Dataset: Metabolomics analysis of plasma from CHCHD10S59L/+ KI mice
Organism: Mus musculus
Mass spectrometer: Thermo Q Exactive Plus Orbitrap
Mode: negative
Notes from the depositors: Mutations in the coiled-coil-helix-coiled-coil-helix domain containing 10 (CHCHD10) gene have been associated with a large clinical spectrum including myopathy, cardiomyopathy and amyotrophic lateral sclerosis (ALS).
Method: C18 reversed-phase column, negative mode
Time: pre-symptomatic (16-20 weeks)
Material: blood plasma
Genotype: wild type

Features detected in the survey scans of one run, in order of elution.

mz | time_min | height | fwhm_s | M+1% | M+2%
339.218 | 11.96 | 1.2e5 | 4 | - | -
358.261 | 11.97 | 4.9e5 | 4 | 27 | -
301.239 | 11.97 | 3.5e5 | 3 | 20 | -
293.117 | 11.97 | 1.3e5 | 8 | - | -
201.149 | 11.97 | 4.9e5 | 11 | 17 | -
270.208 | 11.99 | 1.3e5 | 3 | - | -
259.192 | 11.99 | 1.1e5 | 5 | - | -
146.960 | 12.00 | 5.8e5 | 2 | - | -
279.160 | 12.00 | 1.8e5 | 4 | - | -
387.240 | 12.00 | 1.4e5 | 5 | - | -
327.218 | 12.01 | 6.0e5 | 5 | 22 | -
515.186 | 12.01 | 2.2e5 | 5 | - | -
114.989 | 12.01 | 1.8e5 | 35 | - | -
347.148 | 12.01 | 1.6e5 | 4 | - | -
459.126 | 12.01 | 1.6e5 | 3 | 29 | -
441.181 | 12.01 | 1.2e5 | 4 | - | -
447.199 | 12.01 | 5.5e5 | 4 | 27 | -
391.138 | 12.01 | 3.8e5 | 4 | 22 | -
239.068 | 12.01 | 1.2e5 | 3 | - | -
423.199 | 12.02 | 2.9e5 | 3 | 24 | -
377.195 | 12.02 | 5.1e5 | 5 | 21 | -
445.183 | 12.02 | 2.1e5 | 5 | 23 | -
355.211 | 12.03 | 7.5e5 | 3 | 20 | -
353.234 | 12.03 | 2.8e5 | 7 | 25 | -
359.208 | 12.03 | 1.7e5 | 4 | 25 | -
491.186 | 12.04 | 1.3e5 | 3 | - | -
227.165 | 12.04 | 2.6e5 | 3 | 17 | -
359.245 | 12.04 | 2.5e5 | 6 | 28 | -
285.208 | 12.05 | 3.1e5 | 4 | 16 | -
283.192 | 12.07 | 1.9e5 | 6 | - | -
211.134 | 12.07 | 1.4e5 | 3 | - | -
146.960 | 12.09 | 5.4e5 | 5 | - | -
313.239 | 12.09 | 3.7e5 | 8 | - | -
355.145 | 12.09 | 1.1e5 | 3 | - | -
361.162 | 12.09 | 3.8e5 | 3 | 22 | -
429.149 | 12.09 | 1.5e5 | 3 | - | -
401.255 | 12.09 | 1.2e5 | 6 | - | -
384.276 | 12.10 | 2.2e5 | 3 | - | -
367.192 | 12.10 | 3.1e5 | 4 | 26 | -
341.234 | 12.10 | 2.2e5 | 10 | 26 | -
